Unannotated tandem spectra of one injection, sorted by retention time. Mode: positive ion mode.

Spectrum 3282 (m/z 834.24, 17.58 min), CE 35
332.24 10; 333.12 5; 347.12 100; 348.20 74; 509.07 33; 510.08 66; 670.84 7; 671.93 51; 681.73 5; 695.90 17; 752.35 8; 755.73 8; 793.91 13; 802.36 17; 802.99 5; 804.59 4; 812.67 7; 817.09 6

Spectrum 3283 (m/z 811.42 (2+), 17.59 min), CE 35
665.81 7; 666.57 10; 680.11 58; 680.95 9; 722.30 6; 722.99 9; 727.72 5; 736.56 100; 737.39 21; 788.12 20; 793.69 9; 801.69 4; 1065.46 7; 1066.48 5; 1164.50 16; 1165.52 12; 1221.59 8; 1222.55 6

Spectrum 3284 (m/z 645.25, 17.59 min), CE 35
343.97 27; 429.12 27; 433.30 24; 436.13 100; 465.04 55; 469.30 60; 482.92 74; 503.98 27; 563.86 60; 575.28 39; 580.20 33; 607.30 40; 609.21 26; 610.14 40; 612.25 42; 613.27 25; 627.21 92; 632.07 23

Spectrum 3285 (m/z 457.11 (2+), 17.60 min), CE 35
359.21 3; 414.16 1; 439.07 100

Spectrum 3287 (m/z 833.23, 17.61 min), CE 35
331.23 4; 332.02 9; 347.09 100; 509.01 39; 670.15 3; 670.89 27; 676.03 1; 759.06 2; 802.55 1

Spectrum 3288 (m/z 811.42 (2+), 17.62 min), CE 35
666.15 14; 680.14 54; 680.91 9; 722.63 15; 727.65 4; 736.63 100; 737.43 19; 787.78 7; 788.57 15; 793.60 9; 994.42 4; 1065.47 7; 1066.47 5; 1164.52 14; 1165.52 13; 1166.56 4; 1221.53 6; 1222.54 7

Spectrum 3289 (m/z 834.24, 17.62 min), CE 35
332.09 7; 333.06 10; 347.19 100; 348.10 83; 509.03 41; 509.96 60; 519.67 5; 670.97 12; 671.97 30; 681.66 6; 695.89 20; 729.42 12; 732.18 6; 752.32 15; 752.95 6; 793.89 17; 802.46 37; 817.10 8

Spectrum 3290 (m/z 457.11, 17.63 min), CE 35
359.15 3; 414.30 1; 439.08 100

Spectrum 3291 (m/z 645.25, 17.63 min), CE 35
195.08 18; 321.34 27; 333.22 22; 344.26 18; 361.45 21; 368.32 23; 436.25 36; 460.74 24; 469.34 27; 503.09 38; 553.76 19; 554.37 19; 555.68 24; 563.75 19; 564.65 21; 584.69 36; 627.25 100; 631.67 40

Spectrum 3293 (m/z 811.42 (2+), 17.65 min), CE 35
666.12 8; 667.09 4; 680.37 47; 681.52 3; 722.76 8; 723.44 5; 728.08 3; 736.89 100; 737.98 3; 788.46 17; 793.67 4; 995.62 4; 1065.52 3; 1066.48 5; 1164.44 5; 1165.50 15; 1166.59 5; 1222.51 7

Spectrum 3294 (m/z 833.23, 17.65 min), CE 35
289.23 1; 317.26 1; 332.25 16; 339.90 2; 347.07 100; 509.02 42; 533.64 1; 557.70 3; 596.00 1; 664.37 2; 670.90 20; 676.72 3; 682.29 1; 693.73 2; 723.79 1; 809.57 3; 816.86 2; 817.90 2

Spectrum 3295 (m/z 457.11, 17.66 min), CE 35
359.14 3; 414.21 1; 439.09 100

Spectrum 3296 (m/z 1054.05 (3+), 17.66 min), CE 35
974.84 16; 993.54 18; 994.21 17; 997.50 17; 999.76 28; 1002.21 14; 1013.83 15; 1017.35 32; 1019.49 16; 1020.63 27; 1023.14 57; 1026.44 43; 1027.10 31; 1028.84 33; 1032.66 100; 1036.08 15; 1038.89 29; 1443.75 22

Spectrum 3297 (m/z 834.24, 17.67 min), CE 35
347.12 100; 348.04 28; 472.76 14; 509.97 59; 605.68 14; 658.35 13; 672.01 23; 695.85 31; 696.52 23; 743.35 24; 752.35 36; 785.14 16; 793.67 63; 801.26 16; 802.60 95; 810.50 12; 813.29 26; 816.99 29

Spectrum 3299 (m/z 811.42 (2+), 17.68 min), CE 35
666.21 16; 680.20 59; 680.92 14; 722.97 17; 727.78 6; 736.76 100; 737.47 29; 788.47 23; 793.29 8; 794.07 8; 802.06 4; 995.43 4; 1065.41 5; 1066.42 8; 1164.48 11; 1165.51 19; 1166.57 6; 1222.53 8

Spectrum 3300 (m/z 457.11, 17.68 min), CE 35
359.22 3; 414.24 2; 439.10 100

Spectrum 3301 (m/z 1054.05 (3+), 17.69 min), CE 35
975.56 17; 978.59 15; 993.50 19; 999.73 40; 1006.29 19; 1007.58 17; 1017.15 21; 1019.78 34; 1020.89 14; 1022.94 49; 1023.56 24; 1026.61 68; 1028.58 22; 1029.18 29; 1032.74 100; 1038.97 42; 1385.85 17; 1443.69 22

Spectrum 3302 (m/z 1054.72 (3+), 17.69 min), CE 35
978.81 22; 994.27 20; 1006.39 24; 1008.49 17; 1014.28 19; 1017.90 38; 1020.79 18; 1023.52 61; 1024.20 21; 1025.35 20; 1027.33 41; 1028.09 23; 1029.15 42; 1029.97 43; 1033.19 100; 1036.87 17; 1038.94 23; 1499.32 16

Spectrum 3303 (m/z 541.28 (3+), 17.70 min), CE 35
404.95 2; 453.72 1; 456.16 2; 481.96 3; 489.29 1; 491.29 15; 497.59 3; 498.32 1; 509.72 9; 525.47 3; 582.88 2; 626.26 2; 679.99 4; 736.55 100; 737.41 5

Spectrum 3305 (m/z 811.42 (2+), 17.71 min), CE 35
666.47 12; 680.22 55; 680.96 17; 722.70 13; 723.47 6; 728.08 8; 736.77 100; 737.45 30; 788.27 18; 788.99 9; 793.60 12; 995.50 4; 1065.44 6; 1066.44 8; 1164.53 9; 1165.52 18; 1166.60 5; 1222.59 9

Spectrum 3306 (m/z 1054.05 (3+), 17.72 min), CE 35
954.44 22; 963.03 20; 991.43 20; 999.67 20; 1000.33 15; 1002.34 15; 1011.25 19; 1017.52 17; 1018.25 16; 1019.99 29; 1021.48 15; 1023.38 34; 1026.76 57; 1029.09 35; 1032.79 100; 1033.57 19; 1039.18 38; 1444.44 17

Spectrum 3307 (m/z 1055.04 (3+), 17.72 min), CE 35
976.36 30; 993.87 24; 997.80 21; 998.85 20; 1000.56 23; 1014.20 20; 1018.06 24; 1020.51 26; 1021.89 18; 1023.82 80; 1027.41 69; 1029.63 63; 1033.33 100; 1036.46 26; 1038.87 20; 1039.63 39; 1444.68 17; 1468.81 19

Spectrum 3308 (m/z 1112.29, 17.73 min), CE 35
504.98 25; 611.89 56; 783.35 16; 812.24 18; 812.99 18; 880.60 20; 979.77 14; 980.65 24; 1008.63 56; 1009.49 20; 1038.00 33; 1047.00 13; 1064.06 12; 1071.95 32; 1083.42 100; 1085.19 32; 1089.07 30; 1092.60 18

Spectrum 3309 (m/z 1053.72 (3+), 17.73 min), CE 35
962.89 41; 978.43 31; 993.50 31; 995.81 19; 999.47 40; 1012.61 22; 1019.36 21; 1022.79 71; 1026.57 93; 1028.81 55; 1032.37 100; 1033.22 33; 1035.18 20; 1038.55 46; 1386.14 21; 1443.53 32; 1467.37 24; 1498.79 34

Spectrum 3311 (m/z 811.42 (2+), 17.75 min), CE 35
666.13 15; 666.86 6; 680.23 68; 680.97 20; 722.71 14; 723.59 7; 728.14 8; 736.73 100; 737.41 55; 788.29 19; 789.08 8; 793.58 19; 1066.56 11; 1164.56 10; 1165.55 19; 1166.46 7; 1221.69 6; 1222.53 9

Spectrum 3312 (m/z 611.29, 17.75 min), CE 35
195.16 13; 196.20 6; 236.18 6; 366.29 10; 367.36 10; 369.20 6; 397.21 35; 398.20 63; 399.30 76; 436.24 6; 437.24 9; 438.28 10; 448.22 20; 449.25 74; 450.17 100; 578.50 12; 579.34 39; 593.18 6

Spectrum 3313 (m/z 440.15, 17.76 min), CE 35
422.15 100; 423.20 12

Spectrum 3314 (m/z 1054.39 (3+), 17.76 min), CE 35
968.93 15; 975.84 13; 997.76 11; 1000.15 12; 1017.21 10; 1019.96 21; 1021.18 21; 1023.30 29; 1023.98 11; 1026.93 45; 1029.22 46; 1032.99 100; 1036.72 13; 1038.67 20; 1042.27 10; 1386.53 16; 1444.26 11; 1468.20 11

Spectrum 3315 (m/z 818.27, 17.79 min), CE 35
379.30 8; 391.09 6; 571.18 7; 590.29 8; 666.03 18; 679.85 33; 686.90 6; 687.79 10; 722.43 13; 735.46 7; 736.41 53; 744.39 20; 764.38 8; 777.64 25; 778.52 6; 786.47 100; 800.65 13; 801.47 12

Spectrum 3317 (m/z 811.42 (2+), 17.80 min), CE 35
308.23 3; 666.20 13; 666.94 4; 679.84 10; 680.48 46; 722.79 13; 728.00 4; 736.89 100; 788.27 14; 789.03 6; 793.72 8; 994.41 3; 1065.41 4; 1066.49 8; 1164.53 7; 1165.52 15; 1166.61 6; 1222.44 9

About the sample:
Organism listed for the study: Spinacia oleracea
Instrument: LTQ-FT (Thermo Fisher Scientific)
Sample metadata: organism: Spinacia oleracea; tissue: leaf; cultivar: Nihon
Study: Comparison of leaf metabolites among spinach varieties
